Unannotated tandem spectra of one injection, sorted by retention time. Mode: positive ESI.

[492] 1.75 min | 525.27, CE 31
157.21  5
185.10  13
314.11  5
415.31  14
424.36  12
433.32  25
507.51  20
516.47  100

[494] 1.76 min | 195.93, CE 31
70.12  7
89.10  29
133.08  26
138.16  5
151.12  10
163.90  100
177.05  19
178.06  16

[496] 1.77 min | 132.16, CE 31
86.13  100

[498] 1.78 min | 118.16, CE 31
72.11  100

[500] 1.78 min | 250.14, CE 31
136.12  100

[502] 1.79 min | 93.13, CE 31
57.20  7
75.13  100

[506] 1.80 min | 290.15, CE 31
272.13  100

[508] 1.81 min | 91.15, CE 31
59.22  21
61.22  8
63.04  30
72.19  16
73.03  100
74.23  9

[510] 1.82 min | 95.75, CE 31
59.04  23
67.16  100
68.05  37
78.04  14

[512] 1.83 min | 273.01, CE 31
86.11  23
129.17  8
215.13  10
223.31  100
243.19  17
260.27  5
267.07  4

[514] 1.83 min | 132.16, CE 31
86.12  100

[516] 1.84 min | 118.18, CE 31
72.13  100

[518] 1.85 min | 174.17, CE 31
127.21  21
128.17  100

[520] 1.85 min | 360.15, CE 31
198.08  100

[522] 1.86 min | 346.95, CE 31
128.19  4
174.25  100

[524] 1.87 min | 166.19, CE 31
120.12  100

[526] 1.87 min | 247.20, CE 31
72.12  12
118.12  100
184.06  6
229.07  8
230.05  31

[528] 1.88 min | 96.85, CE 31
79.20  100

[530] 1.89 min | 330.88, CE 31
120.13  4
166.21  100

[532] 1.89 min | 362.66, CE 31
166.08  9
194.19  5
195.16  8
196.58  4
197.35  6
200.20  6
286.26  4
287.06  21
316.23  6
317.16  6
344.13  100
345.14  26

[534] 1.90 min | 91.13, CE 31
58.84  100
70.90  34
72.30  66

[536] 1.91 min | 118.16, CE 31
72.16  100

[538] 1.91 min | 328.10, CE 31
310.16  100

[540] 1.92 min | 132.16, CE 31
86.12  100

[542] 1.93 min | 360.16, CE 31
180.09  5
198.07  100

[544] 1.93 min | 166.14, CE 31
120.09  100
149.11  5

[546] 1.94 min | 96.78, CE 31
55.13  51
67.11  5
68.01  6
69.05  65
79.08  100

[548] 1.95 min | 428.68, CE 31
347.67  100

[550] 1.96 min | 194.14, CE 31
70.09  41
121.18  19
135.18  15
148.06  60
149.10  14
151.05  12
152.22  22
161.95  100
165.04  100
166.10  17
175.11  26
176.09  60
177.13  23
194.01  74

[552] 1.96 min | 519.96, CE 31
196.11  100
357.97  26

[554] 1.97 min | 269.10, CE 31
206.07  15
223.11  29
252.01  100

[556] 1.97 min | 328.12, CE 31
310.12  100

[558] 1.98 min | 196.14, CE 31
89.07  14
121.05  96
133.16  13
140.08  6
164.02  76
168.08  100
169.17  8
177.07  7
178.06  5
181.06  15

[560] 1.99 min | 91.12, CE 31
59.05  45
60.21  12
61.31  23
62.23  34
63.20  53
72.18  100
73.14  66
74.18  34

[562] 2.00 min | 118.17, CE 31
72.12  100

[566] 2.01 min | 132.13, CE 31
86.13  100

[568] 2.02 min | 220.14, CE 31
90.13  38
174.19  5
184.09  23
202.09  100
203.08  5

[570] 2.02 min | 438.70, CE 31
152.24  51
156.12  11
223.12  100
224.17  20
322.20  10
362.93  12
373.19  12
410.03  10
419.98  36
421.24  72
423.11  13
424.48  11
429.15  15
430.16  17

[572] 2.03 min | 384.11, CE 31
252.09  100
253.19  5

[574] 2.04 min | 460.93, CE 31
242.08  100
441.98  4
443.17  9

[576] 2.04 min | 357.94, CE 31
196.09  100
340.18  11

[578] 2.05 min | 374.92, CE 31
299.13  11
340.10  70
356.17  6
357.39  24
358.05  100

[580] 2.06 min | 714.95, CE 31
357.94  100
520.05  6
552.24  4

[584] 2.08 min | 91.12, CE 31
58.96  54
61.41  14
62.11  23
63.12  38
72.16  100
73.08  68
74.11  8

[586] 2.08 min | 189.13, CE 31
132.20  20
143.12  100
170.99  56

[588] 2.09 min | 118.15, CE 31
72.15  100

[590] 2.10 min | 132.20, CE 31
86.25  100

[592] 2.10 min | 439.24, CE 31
152.11  30
223.12  100
224.18  10

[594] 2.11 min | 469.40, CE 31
156.24  7
157.13  80
158.25  7
185.05  100
186.15  11
256.12  16
280.38  8
419.08  8
423.32  6
450.15  18
451.35  28
451.97  11
454.20  13
460.69  10

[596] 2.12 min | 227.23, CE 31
100.12  6
209.17  100

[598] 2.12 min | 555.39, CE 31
343.44  5
397.06  7
406.38  5
415.13  16
445.42  8
457.99  5
472.71  7
478.51  8
527.57  5
528.55  7
531.25  6
536.51  5
537.34  26
543.38  100

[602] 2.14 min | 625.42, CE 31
256.03  6
275.22  6
419.13  13
503.50  67
504.39  7
532.18  7
540.45  15
557.93  6
563.97  100
572.04  21
579.59  14
607.35  20
608.10  15
613.51  7

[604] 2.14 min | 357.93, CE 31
196.07  100
243.02  9
267.03  6
268.59  13
269.25  30
271.31  6
297.94  9
311.09  9
326.14  6
339.09  11
340.23  20
341.36  10
348.33  12
349.92  6

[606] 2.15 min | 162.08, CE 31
115.10  22
116.27  31
117.04  99
119.11  35
120.99  21
129.03  28
130.03  58
131.92  23
133.10  23
134.11  21
143.10  44
144.04  65
145.07  100
162.07  64

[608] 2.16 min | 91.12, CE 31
58.50  25
59.14  57
63.00  42
72.17  100
73.07  93
74.13  28
91.06  8

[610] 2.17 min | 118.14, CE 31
72.11  100

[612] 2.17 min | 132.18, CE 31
86.11  100

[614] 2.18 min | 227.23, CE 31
100.20  6
209.15  100

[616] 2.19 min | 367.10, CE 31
229.14  12
331.15  11
349.11  100

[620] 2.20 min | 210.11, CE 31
191.10  26
192.10  100
193.19  44

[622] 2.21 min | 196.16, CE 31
137.08  43
154.02  100
179.08  6

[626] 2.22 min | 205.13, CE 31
188.07  100

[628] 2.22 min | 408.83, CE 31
188.11  32
205.09  100

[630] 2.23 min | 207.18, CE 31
189.05  100
190.09  22

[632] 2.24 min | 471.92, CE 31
152.10  24
223.14  100
224.10  11
454.14  5

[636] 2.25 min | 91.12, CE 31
59.02  76
72.40  100
73.21  43
91.13  52

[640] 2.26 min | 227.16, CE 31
100.13  6
209.18  100

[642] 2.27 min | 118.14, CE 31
72.13  100

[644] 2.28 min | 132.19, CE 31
86.15  100

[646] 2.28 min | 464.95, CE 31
161.23  5
189.12  12
395.33  5
409.38  5
438.08  5
444.18  100
444.99  4
446.42  6
447.35  4
452.83  34

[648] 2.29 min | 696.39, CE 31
317.26  22
446.22  20
536.11  27
545.04  100
575.25  23
602.50  30
622.09  42
631.05  60
640.03  48
665.61  21
669.96  17
674.57  28
678.62  47
687.57  95

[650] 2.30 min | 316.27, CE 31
102.10  100
123.11  22
128.17  4
184.19  6

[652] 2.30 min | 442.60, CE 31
189.09  9
421.77  100
430.53  7

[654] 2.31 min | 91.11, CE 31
59.15  100
60.11  13
60.99  32
62.11  12
63.31  31
71.07  5
72.12  40
73.14  57
91.02  11

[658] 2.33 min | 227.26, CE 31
100.19  6
209.16  100
210.27  6

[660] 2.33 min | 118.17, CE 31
72.12  100

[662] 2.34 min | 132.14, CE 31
86.11  100

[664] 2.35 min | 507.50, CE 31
225.22  33
288.20  6
317.33  6
401.69  5
406.50  5
415.20  16
446.30  12
450.73  14
464.81  46
465.98  10
484.50  77
485.59  7
489.72  17
495.75  100

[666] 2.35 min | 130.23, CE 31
57.16  14
74.11  100
130.15  45

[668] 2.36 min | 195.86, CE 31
152.13  15
153.10  64
154.17  8
163.95  100
177.17  5
178.08  7

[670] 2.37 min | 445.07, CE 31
215.20  17
223.29  12
243.07  22
253.19  5
385.16  4
405.21  7
411.22  24
428.99  8
431.57  27
436.04  100

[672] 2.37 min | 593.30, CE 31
215.11  11
243.06  21
500.22  7
506.17  41
507.00  6
512.27  5
523.54  5
528.32  14
546.23  4
574.77  28
575.43  9
580.67  41
581.28  100
582.23  6

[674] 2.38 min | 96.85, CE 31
55.11  25
69.05  62
79.15  100

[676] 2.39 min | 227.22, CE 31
100.15  4
209.19  100

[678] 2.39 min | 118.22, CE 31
72.13  100

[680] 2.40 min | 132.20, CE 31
86.12  100

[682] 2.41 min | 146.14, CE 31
85.10  100
86.18  20
103.09  5
127.12  44
128.18  14
129.17  5
146.12  4

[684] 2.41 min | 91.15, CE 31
59.07  88
61.85  7
63.17  65
72.06  40
73.12  100
74.20  13
91.00  45

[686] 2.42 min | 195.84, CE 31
163.89  100
178.09  6

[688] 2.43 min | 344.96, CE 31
215.15  40
216.19  5
243.06  100
244.13  9
317.30  11
326.44  4
335.90  22

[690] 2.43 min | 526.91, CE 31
423.46  6
475.20  10
483.81  7
490.23  7
508.42  4
514.91  100

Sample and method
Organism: Rattus norvegicus
Mass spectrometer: Thermo Q Exactive Orbitrap
Material: brain tissue
Method: positive mode, reversed phase C18-PFP
Run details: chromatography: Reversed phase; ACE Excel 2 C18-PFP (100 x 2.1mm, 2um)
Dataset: Cocaine administration and withdrawal
Accession: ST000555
